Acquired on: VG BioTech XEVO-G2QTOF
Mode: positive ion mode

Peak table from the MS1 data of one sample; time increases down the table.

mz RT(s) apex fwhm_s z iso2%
111.022 121 3.6e2 0 - -
149.063 122 2.7e2 1 - -
342.146 122 4.4e2 2 - -
229.155 122 4.8e2 2 - -
254.160 122 6.3e2 1 - -
241.156 122 2.9e2 1 - -
314.183 122 3.6e2 1 - -
130.966 123 4.2e2 3 - -
286.098 123 4.4e2 2 - -
195.068 123 6.3e2 2 - -
130.969 123 3.1e2 2 - -
221.094 125 3.2e2 2 - -
113.963 125 2.8e2 2 - -
308.089 125 3.5e2 2 - -
145.049 125 3.3e2 1 - -
253.123 125 2.6e2 1 - -
158.002 126 3.0e2 1 - -
144.047 126 5.8e2 2 - -
110.020 126 3.2e2 1 - -
112.019 126 2.6e2 0 - -
111.021 126 3.1e2 1 - -
146.060 127 5.9e2 2 - -
158.001 127 2.7e2 1 - -
144.065 129 5.5e2 2 - -
158.004 129 3.0e2 2 - -
141.962 129 4.0e2 1 - -
130.967 130 3.9e2 1 - -
271.076 130 5.0e2 2 - -
186.957 130 5.2e2 5 - -
538.121 130 5.1e2 1 - -
186.960 131 6.0e2 1 - -
141.960 131 4.1e2 1 - -
111.020 132 3.0e2 1 - -
110.021 132 3.0e2 2 - -
186.959 132 5.3e2 1 - -
227.075 132 5.3e2 2 1 -
111.023 132 2.9e2 1 - -
508.157 133 2.7e2 1 - -
192.065 133 6.0e2 1 - -
186.957 133 5.0e2 3 - -
